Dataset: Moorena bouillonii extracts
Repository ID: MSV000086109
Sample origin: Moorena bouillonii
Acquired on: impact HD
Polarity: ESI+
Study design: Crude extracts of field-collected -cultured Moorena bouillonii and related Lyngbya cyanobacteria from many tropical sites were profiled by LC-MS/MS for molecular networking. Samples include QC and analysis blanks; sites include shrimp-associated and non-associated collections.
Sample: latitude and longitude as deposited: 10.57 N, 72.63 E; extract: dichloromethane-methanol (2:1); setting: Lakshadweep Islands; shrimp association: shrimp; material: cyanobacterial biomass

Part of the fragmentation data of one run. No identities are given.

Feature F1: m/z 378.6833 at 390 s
strong (>30%): 105.0412
medium (5-30%): 103.0251 106.0441 132.0546
weak (<5%): 79.0220 184.1138 243.1004 252.1105

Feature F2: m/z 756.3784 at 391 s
strong (>30%): 565.2803 566.2839 635.2854 712.3878
medium (5-30%): 105.0410 376.1960 522.2968 523.3029 567.2872 603.2614 636.2906 652.3641 653.3669 713.3911 738.3696 753.5135 754.5155 756.3779

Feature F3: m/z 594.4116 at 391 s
strong (>30%): 224.1480
medium (5-30%): 105.0422 149.0230 207.0795 210.1313 225.1521 239.0781 284.9973 299.0522 355.0606 503.2348 591.3272 592.5125
weak (<5%): 156.0807 225.0262 281.0370 368.2710 418.9908

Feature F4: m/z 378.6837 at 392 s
strong (>30%): 105.0411
medium (5-30%): 103.0251 106.0448
weak (<5%): 79.0224 132.0560 184.1124 251.1038 376.3449

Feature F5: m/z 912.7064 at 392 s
strong (>30%): 912.7055
medium (5-30%): 262.1275 616.3932
weak (<5%): 224.1477 263.1297 366.1811 376.2004 377.2024 479.2678 503.3060 504.3021 558.4498 591.2604 617.3940 672.5191 673.5258 799.6237 800.6231

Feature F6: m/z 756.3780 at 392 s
strong (>30%): 495.2896 565.2803 566.2836 712.3848 753.5157 754.5182
medium (5-30%): 376.1957 496.2912 523.3102 567.2927 603.2570 635.2880 636.2901 652.3649 653.3701 681.3721 713.3904 756.3806

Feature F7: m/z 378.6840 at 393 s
strong (>30%): 105.0416
medium (5-30%): 103.0255 106.0438
weak (<5%): 79.0214 132.0554 166.1005 251.1037

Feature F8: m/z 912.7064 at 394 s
strong (>30%): 912.7070
medium (5-30%): 616.3925
weak (<5%): 224.1479 262.1282 263.1301 366.1796 376.2004 377.2031 479.2719 503.3094 504.3078 558.4473 592.2625 617.3998 672.5190 673.5187 799.6204 800.6230

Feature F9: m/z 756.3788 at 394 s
strong (>30%): 495.2897 565.2794 753.5147 754.5170
medium (5-30%): 105.0405 376.1935 496.2911 497.3037 566.2823 635.2880 652.3647 653.3732 681.3702 682.3712 712.3876 713.3929 754.4014 756.3761

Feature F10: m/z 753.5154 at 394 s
strong (>30%): 495.2895 565.2792 753.5145
medium (5-30%): 105.0423 376.1933 496.2923 497.3055 566.2822 603.2595 635.2834 652.3636 653.3669 681.3689 682.3649 712.3868 713.3954 750.5182
weak (<5%): 636.2872

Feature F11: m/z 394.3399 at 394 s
strong (>30%): 394.3395
medium (5-30%): 134.0715 322.2419
weak (<5%): 135.0749 148.9995 323.2500 324.2512

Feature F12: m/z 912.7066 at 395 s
strong (>30%): 912.7065
medium (5-30%): 262.1278 616.3927
weak (<5%): 224.1483 246.1293 263.1314 366.1799 376.2021 479.2747 503.3070 504.3117 591.2537 617.3980 672.5177 673.5202 757.5746 799.6206 800.6337

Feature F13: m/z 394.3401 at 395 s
strong (>30%): 394.3398
medium (5-30%): 134.0710
weak (<5%): 135.0749 251.1517 322.2422 323.2488 355.2413

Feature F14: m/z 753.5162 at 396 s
strong (>30%): 495.2896 753.5152
medium (5-30%): 496.2922 497.3034 565.2805 652.3638 681.3690 682.3679 712.3876 750.5205
weak (<5%): 311.2468 498.3059 566.2833 567.2906 603.2582 635.2874 680.3604 751.5178

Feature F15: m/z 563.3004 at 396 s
strong (>30%): 563.2997
medium (5-30%): 461.2314 535.2708 535.3007
weak (<5%): 311.2520 433.1964 435.2576 436.2551 447.2196 462.2310 517.2551 534.2658 536.3069 560.4266 561.1217 561.2795 561.3600 561.4028

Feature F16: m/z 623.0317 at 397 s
strong (>30%): 477.9857 540.0042 623.0316
medium (5-30%): 289.9310 331.9440 351.9503 393.9634 413.9707 415.9667 455.9827 457.9793 475.9895 541.0060 558.0152
weak (<5%): 125.9654 269.9237 287.9349 290.9161

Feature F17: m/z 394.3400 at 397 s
strong (>30%): 394.3399
medium (5-30%): 134.0713 322.2419
weak (<5%): 135.0745 323.2486 324.2509

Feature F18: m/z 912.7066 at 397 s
strong (>30%): 912.7067
medium (5-30%): 262.1270 616.3947
weak (<5%): 224.1488 263.1286 366.1809 376.2039 479.2710 503.3040 504.3098 591.2548 617.3947 637.2964 672.5193 673.5283 757.5750 799.6228 800.6203

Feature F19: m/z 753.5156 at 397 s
strong (>30%): 495.2906 753.5157
medium (5-30%): 311.2484 496.2932 497.3041 681.3707 682.3724 750.5207
weak (<5%): 237.2074 312.2496 313.2606 498.3076 565.2808 566.2825 680.3630 683.3727 749.5198 751.5298

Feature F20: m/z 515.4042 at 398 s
strong (>30%): 193.1006
medium (5-30%): 194.1043 237.0930
weak (<5%): 164.0832 471.4099 515.4088

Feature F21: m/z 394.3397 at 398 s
strong (>30%): 394.3395
medium (5-30%): 134.0714 322.2424
weak (<5%): 135.0750 323.2489 324.2545

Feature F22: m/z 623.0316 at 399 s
strong (>30%): 477.9848 540.0037 623.0312
medium (5-30%): 289.9312 331.9434 351.9512 393.9632 413.9703 415.9654 455.9825 475.9899 541.0066 558.0151
weak (<5%): 353.9470 457.9783

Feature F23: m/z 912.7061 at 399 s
strong (>30%): 912.7054
medium (5-30%): 262.1277 616.3913
weak (<5%): 224.1492 366.1814 376.2036 377.2046 474.2873 503.3061 504.3135 591.2617 617.3995 637.3046 672.5198 673.5220 749.5166 757.5725 799.6183

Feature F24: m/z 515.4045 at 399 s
strong (>30%): 193.1005
medium (5-30%): 194.1045 237.0945
weak (<5%): 238.1001 515.4024

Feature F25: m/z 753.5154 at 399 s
strong (>30%): 495.2899 753.5148
medium (5-30%): 311.2466 496.2926 497.3053 681.3710 682.3715 750.5210 751.5272
weak (<5%): 243.0694 312.2489 498.3055 499.3080 565.2776 566.2864 680.3582 683.3794 749.5258

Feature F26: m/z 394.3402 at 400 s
strong (>30%): 394.3399
medium (5-30%): 134.0715 322.2427
weak (<5%): 135.0752 323.2492 324.2540

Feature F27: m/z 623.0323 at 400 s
strong (>30%): 477.9851 540.0034 623.0319
medium (5-30%): 289.9308 331.9437 351.9504 393.9642 413.9695 415.9662 455.9823 457.9789 475.9900 541.0066 558.0143
weak (<5%): 290.9146 478.9843

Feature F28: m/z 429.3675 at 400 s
strong (>30%): 165.0690
medium (5-30%): 149.0735 163.0899 166.0723 175.0911 177.0704 191.0870 205.1044 219.1203 429.3662
weak (<5%): 137.0720 177.1067 187.0926 201.1099 233.1370 247.1544 289.2023 401.3349

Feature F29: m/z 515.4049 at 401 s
strong (>30%): 193.1006
medium (5-30%): 194.1040 237.0932
weak (<5%): 235.0770 515.4006

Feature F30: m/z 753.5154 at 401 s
strong (>30%): 495.2886 753.5145
medium (5-30%): 311.2475 496.2884 497.3024 681.3713 682.3677 750.5252 751.5355
weak (<5%): 237.2060 243.0697 312.2503 498.3069 565.2783 622.3086 680.3671 683.3732 749.5141

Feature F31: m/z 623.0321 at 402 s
strong (>30%): 477.9864 540.0045 623.0322
medium (5-30%): 289.9308 331.9441 351.9515 393.9640 413.9720 415.9669 455.9827 457.9787 475.9908 541.0062 558.0154
weak (<5%): 269.9229 291.9251 353.9460

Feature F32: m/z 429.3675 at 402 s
strong (>30%): 165.0694
medium (5-30%): 137.0709 149.0726 163.0900 166.0730 175.0907 177.0704 191.0871 205.1036 219.1209 429.3675
weak (<5%): 135.0551 159.0935 164.0927 177.1048 187.0917 201.1078 233.1369

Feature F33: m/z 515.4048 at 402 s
strong (>30%): 193.1008
medium (5-30%): 194.1039 235.0781 237.0943
weak (<5%): 238.0977 515.4012

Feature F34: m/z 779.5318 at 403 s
strong (>30%): 223.0470 299.0507 355.0607 356.0629 359.0195 495.2903 779.5309
medium (5-30%): 225.0279 281.0372 284.9974 300.0486 357.0616 360.0239 371.0936 373.0887 429.0825 430.0843 496.2928

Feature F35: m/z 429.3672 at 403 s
strong (>30%): 165.0693
medium (5-30%): 137.0715 149.0728 163.0895 166.0724 175.0908 177.0707 191.0877 205.1043 219.1206 429.3669
weak (<5%): 135.0555 159.0945 177.1074 178.0744 189.1076 201.1089 233.1369

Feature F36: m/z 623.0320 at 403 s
strong (>30%): 477.9851 540.0040 558.0153 623.0320
medium (5-30%): 289.9315 331.9441 351.9512 393.9628 413.9702 415.9661 455.9824 457.9783 475.9893 541.0062
weak (<5%): 290.9146 291.9274 353.9469 519.3617

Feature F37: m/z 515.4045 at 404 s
strong (>30%): 193.1006
medium (5-30%): 194.1039 235.0777 237.0938
weak (<5%): 515.4007

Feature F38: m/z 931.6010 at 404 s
strong (>30%): 565.2770 593.2749 653.2977 931.5997
medium (5-30%): 503.2386 521.2529 566.2844 567.2863 594.2769 606.2454 607.2560 608.2602 654.3020 655.3050 799.5558 871.5765 885.5593 886.5616

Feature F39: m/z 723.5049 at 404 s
strong (>30%): 723.5036
medium (5-30%): 311.2486 469.2742 495.2887
weak (<5%): 105.0412 290.2348 306.2299 312.2501 334.2252 467.2548 470.2757 496.2931 497.3035 547.4692 565.2792 647.3850 648.3847 720.4127

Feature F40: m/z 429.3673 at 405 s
strong (>30%): 165.0691
medium (5-30%): 137.0714 149.0726 163.0896 166.0728 177.0703 191.0873 205.1043 219.1212 429.3683
weak (<5%): 95.0560 135.0549 175.0909 177.1064 187.0929 201.1090 233.1377 247.1536

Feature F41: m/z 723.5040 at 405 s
strong (>30%): 723.5043
medium (5-30%): 311.2472 469.2730 495.2906
weak (<5%): 105.0417 237.2052 264.1490 285.2293 290.2320 306.2310 334.2260 470.2781 473.3082 496.2924 497.3060 547.4702 647.3799 648.3851

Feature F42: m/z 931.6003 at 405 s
strong (>30%): 565.2767 653.2972 654.3018 931.5994
medium (5-30%): 503.2434 566.2855 567.2878 593.2749 594.2789 606.2463 607.2549 608.2578 655.3059 799.5560 800.5649 844.5873 885.5556 886.5587

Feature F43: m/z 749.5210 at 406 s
strong (>30%): 749.5197
medium (5-30%): 495.2896 496.2930
weak (<5%): 185.0222 237.2050 243.0697 311.2478 312.2511 473.3060 497.2976 524.3677 746.6857 747.5029

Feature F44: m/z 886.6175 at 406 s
strong (>30%): 632.3886 633.3918
medium (5-30%): 224.1482 634.3946 723.5035
weak (<5%): 260.1124 326.1858 392.1975 395.2423 519.3006 749.5195

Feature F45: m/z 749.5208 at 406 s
strong (>30%): 749.5201
medium (5-30%): 495.2896 496.2931
weak (<5%): 185.0216 219.1935 237.2055 311.2470 312.2498 313.2539 473.3050 497.2946 524.3672

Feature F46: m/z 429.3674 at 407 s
strong (>30%): 165.0693
medium (5-30%): 149.0728 163.0896 166.0727 175.0908 177.0704 191.0870 205.1046 219.1205 429.3665
weak (<5%): 135.0550 137.0709 159.0944 173.1117 187.0913 201.1085 215.1242 233.1380

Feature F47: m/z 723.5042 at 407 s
strong (>30%): 723.5038
medium (5-30%): 311.2472 469.2729 495.2895
weak (<5%): 237.2046 264.1467 285.2299 290.2318 306.2274 312.2504 334.2247 470.2776 473.3078 496.2928 497.3028 502.3883 547.4696 647.3802

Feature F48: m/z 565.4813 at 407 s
strong (>30%): 311.2467
medium (5-30%): 95.0554 121.0743 135.0923 149.1093 219.1940 228.1436 237.2051 312.2506 547.4700 548.4744 563.3010 565.4813
weak (<5%): 81.0372 83.0538 97.0722 109.0735 137.1087

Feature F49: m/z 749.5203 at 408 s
strong (>30%): 749.5203
medium (5-30%): 495.2899 496.2929
weak (<5%): 127.0127 185.0220 219.1935 237.2053 243.0686 311.2470 312.2512 473.3067 497.2959 524.3654

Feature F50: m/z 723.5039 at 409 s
strong (>30%): 311.2470 723.5041
medium (5-30%): 312.2501 334.2258 469.2744 495.2883 497.3035 547.4703
weak (<5%): 237.2069 248.1829 264.1457 306.2298 408.2631 467.2566 470.2781 496.2940 502.3848 548.4725

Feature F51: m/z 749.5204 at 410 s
strong (>30%): 749.5200
medium (5-30%): 495.2895 496.2930
weak (<5%): 127.0138 185.0220 237.2056 243.0686 311.2474 312.2503 473.3076 497.2959

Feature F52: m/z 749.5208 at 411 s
strong (>30%): 749.5203
medium (5-30%): 495.2899 496.2933
weak (<5%): 96.9982 237.2050 311.2481 312.2510 473.3064 497.2959

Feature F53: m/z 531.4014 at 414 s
strong (>30%): 191.0847
medium (5-30%): 104.9721 192.0877 209.0970 253.0887
weak (<5%): 531.3982

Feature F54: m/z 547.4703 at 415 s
strong (>30%): 121.0744 547.4692
medium (5-30%): 81.0389 83.0535 93.0396 95.0563 97.0714 107.0570 109.0736 123.0914 135.0926 136.0967 137.1081 149.1081 163.1259 219.1943 237.2048 545.4393

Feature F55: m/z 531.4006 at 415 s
strong (>30%): 191.0846
medium (5-30%): 192.0884 209.0972 253.0890
weak (<5%): 531.3989

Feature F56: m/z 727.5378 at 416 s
strong (>30%): 311.2474
medium (5-30%): 237.2047 312.2505 547.4706 548.4747
weak (<5%): 81.0382 135.0916 219.1940 345.2332 549.4821 724.5041 724.6006 725.6040

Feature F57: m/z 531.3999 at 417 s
strong (>30%): 191.0849
medium (5-30%): 192.0894 209.0965 253.0889 531.3962
weak (<5%): 210.0985 254.0917

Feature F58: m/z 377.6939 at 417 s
strong (>30%): 105.0417 237.1053 243.1051 245.1016 266.1105
medium (5-30%): 106.0447 122.0702 166.1021 184.1123 223.1084 229.1057 231.1031 236.0952 238.1136 244.1113 257.1019 258.1100 267.1145

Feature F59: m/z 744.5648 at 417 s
strong (>30%): 311.2472 495.2892
medium (5-30%): 145.0252 237.2063 312.2494 496.2913 547.4717 548.4753 560.2696 620.2971
weak (<5%): 127.0137 135.0939 313.2563 473.3153 559.2679 561.2823 587.2608 588.2573

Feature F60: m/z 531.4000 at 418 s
strong (>30%): 191.0849
medium (5-30%): 192.0885 209.0973 253.0899 531.4003
weak (<5%): 529.4520
